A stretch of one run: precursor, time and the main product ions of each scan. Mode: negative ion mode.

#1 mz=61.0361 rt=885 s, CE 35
60.9919 / 100

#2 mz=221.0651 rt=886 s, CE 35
98.9548 / 100 | 96.9591 / 34 | 100.9590 / 28 | 140.9328 / 20 | 70.1018 / 18 | 69.9872 / 16 | 85.9455 / 15 | 178.1360 / 14

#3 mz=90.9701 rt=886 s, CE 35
90.9702 / 100 | 74.9896 / 27 | 50.0024 / 26 | 64.0181 / 6 | 59.9661 / 5 | 75.9610 / 4 | 65.0133 / 2 | 64.0055 / 1 | 70.0274 / 1

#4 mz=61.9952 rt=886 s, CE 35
61.9872 / 100 | 61.9952 / 38

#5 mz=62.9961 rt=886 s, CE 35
62.9961 / 100

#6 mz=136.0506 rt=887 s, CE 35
136.0507 / 100 | 118.0399 / 53 | 96.0316 / 33 | 109.0399 / 28 | 95.0236 / 28 | 67.0290 / 24 | 106.0397 / 23 | 102.9188 / 21 | 65.0133 / 20 | 61.9561 / 19

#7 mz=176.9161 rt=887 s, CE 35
96.9589 / 100

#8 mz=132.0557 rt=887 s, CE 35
132.0557 / 100 | 91.0289 / 93 | 67.0290 / 72 | 105.0446 / 34 | 81.0446 / 22 | 65.0133 / 14 | 64.0181 / 6 | 93.0001 / 5 | 50.0025 / 4 | 90.0336 / 4

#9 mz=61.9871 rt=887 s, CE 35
61.9872 / 100 | 61.9952 / 36

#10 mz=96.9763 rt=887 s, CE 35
79.9561 / 100

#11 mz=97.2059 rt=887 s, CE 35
79.9562 / 100

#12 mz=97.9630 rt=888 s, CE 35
97.9629 / 100 | 80.9556 / 25 | 81.9520 / 9 | 80.9601 / 4

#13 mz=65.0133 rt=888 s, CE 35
65.0134 / 100 | 64.0055 / 2 | 64.9691 / 1

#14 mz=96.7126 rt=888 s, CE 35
79.9562 / 100

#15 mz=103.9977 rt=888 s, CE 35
60.0079 / 100 | 75.0422 / 4

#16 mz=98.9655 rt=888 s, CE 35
98.9629 / 100 | 81.9519 / 20

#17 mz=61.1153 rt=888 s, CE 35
60.9919 / 100

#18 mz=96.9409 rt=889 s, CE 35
79.9561 / 100

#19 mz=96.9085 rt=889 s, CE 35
79.9562 / 100

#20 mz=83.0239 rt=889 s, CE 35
83.0239 / 100 | 65.0133 / 1 | 56.0004 / 1 | 68.8877 / 1

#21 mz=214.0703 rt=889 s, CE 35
214.0703 / 100 | 66.9649 / 22 | 148.1123 / 13 | 65.9570 / 11 | 142.9965 / 9 | 146.0967 / 9 | 92.0494 / 7 | 138.0386 / 5 | 158.0075 / 4 | 64.9691 / 3 | 63.9613 / 1 | 150.1190 / 1 | 143.0047 / 1

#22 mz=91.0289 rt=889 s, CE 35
91.0290 / 100 | 50.0024 / 24 | 74.9896 / 19 | 64.0181 / 5 | 75.9610 / 4 | 59.9661 / 3 | 65.0133 / 1

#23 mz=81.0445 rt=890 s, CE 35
81.0446 / 100 | 65.0133 / 20 | 64.0180 / 4 | 78.9577 / 2 | 69.9917 / 1 | 73.0060 / 1

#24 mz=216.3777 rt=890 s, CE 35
96.9589 / 100 | 136.9390 / 8

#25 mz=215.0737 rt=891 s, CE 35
215.0737 / 100 | 66.9649 / 22 | 149.1156 / 14 | 65.9570 / 12 | 147.1000 / 9 | 143.9998 / 5 | 144.0082 / 4 | 93.0527 / 4 | 142.9965 / 4 | 138.0386 / 2 | 92.0493 / 2 | 139.0419 / 2 | 158.0074 / 2 | 159.0109 / 2 | 96.9588 / 1

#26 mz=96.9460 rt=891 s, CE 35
79.9561 / 100

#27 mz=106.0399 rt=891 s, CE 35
106.0399 / 100 | 65.0133 / 16 | 64.0181 / 11 | 79.0290 / 1

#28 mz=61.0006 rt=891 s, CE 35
60.9919 / 100

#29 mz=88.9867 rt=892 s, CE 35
60.9919 / 100 | 88.9868 / 64 | 59.0126 / 8

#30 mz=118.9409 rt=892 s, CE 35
118.9409 / 100 | 95.9511 / 30

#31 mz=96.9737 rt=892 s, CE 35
79.9561 / 100

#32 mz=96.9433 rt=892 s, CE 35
79.9562 / 100

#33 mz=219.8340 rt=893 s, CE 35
216.0285 / 100 | 62.0086 / 14 | 98.9545 / 12 | 152.8857 / 12

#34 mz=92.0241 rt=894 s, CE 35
65.0133 / 100 | 92.0242 / 70 | 50.0024 / 5

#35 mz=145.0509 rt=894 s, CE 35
118.0400 / 100 | 145.0508 / 39 | 77.0134 / 13 | 101.0595 / 5 | 112.9265 / 4

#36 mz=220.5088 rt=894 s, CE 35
98.9548 / 100 | 96.9590 / 32 | 138.9367 / 27

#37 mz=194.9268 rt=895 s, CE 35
96.9589 / 100

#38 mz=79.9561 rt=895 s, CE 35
79.9561 / 100

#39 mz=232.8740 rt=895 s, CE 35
152.9167 / 100 | 232.8741 / 53 | 96.9589 / 48 | 170.9274 / 11

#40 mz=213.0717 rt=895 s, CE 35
64.9690 / 100 | 149.1155 / 54 | 63.9612 / 48 | 147.0998 / 33 | 142.0041 / 23 | 93.0527 / 17 | 141.0005 / 17 | 92.0493 / 16 | 136.0427 / 11 | 157.0154 / 10 | 148.1122 / 7 | 137.0464 / 7 | 156.0114 / 6 | 65.9684 / 6 | 66.9649 / 4 | 146.0968 / 4

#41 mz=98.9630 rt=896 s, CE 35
98.9629 / 100 | 81.9519 / 22 | 81.9603 / 3

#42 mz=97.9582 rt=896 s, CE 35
97.9583 / 100 | 80.9555 / 5 | 81.9520 / 1

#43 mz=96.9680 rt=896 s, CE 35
79.9562 / 100

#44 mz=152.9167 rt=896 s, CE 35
152.9167 / 100

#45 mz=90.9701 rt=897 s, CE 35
90.9702 / 100 | 74.9896 / 22 | 50.0024 / 8 | 59.9661 / 2 | 64.0180 / 2 | 75.9610 / 2

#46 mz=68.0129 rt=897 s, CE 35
68.0130 / 100 | 50.0024 / 36 | 65.9974 / 3

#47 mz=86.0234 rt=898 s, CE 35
86.0235 / 100 | 62.1517 / 12 | 64.7143 / 10 | 76.7414 / 9 | 81.6102 / 9 | 73.4024 / 9 | 59.1430 / 9 | 67.4145 / 9 | 84.3194 / 9 | 73.3558 / 8

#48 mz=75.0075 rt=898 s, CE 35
75.0075 / 100 | 59.9661 / 21 | 72.9920 / 5 | 69.9044 / 3 | 64.3132 / 3 | 59.5367 / 3 | 56.1789 / 3

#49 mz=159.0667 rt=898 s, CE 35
78.9177 / 100 | 106.0399 / 63 | 159.0668 / 56 | 118.9409 / 49 | 132.0557 / 47 | 65.0134 / 36 | 93.0527 / 19 | 118.0401 / 17 | 119.0477 / 13 | 136.9517 / 11 | 97.0647 / 8 | 91.0288 / 8 | 115.0754 / 8 | 90.0087 / 7 | 132.0191 / 6 | 129.9182 / 5 | 64.0608 / 5 | 89.0135 / 5 | 148.0375 / 5

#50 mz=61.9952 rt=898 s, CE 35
61.9872 / 100 | 61.9952 / 35

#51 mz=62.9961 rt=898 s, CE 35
62.9962 / 100 | 60.9919 / 1

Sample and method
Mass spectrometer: Q Exactive
Time: 24 hours
Latitude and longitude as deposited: 48.15 N, 123.01 W
Method: HILIC negative mode DDA
Treatment: 13C7,15N-labelled homarine
Material: marine particulate matter on filter
Setting: Puget Sound seawater, 8 m depth, summer
Dose: 90 nM
Title: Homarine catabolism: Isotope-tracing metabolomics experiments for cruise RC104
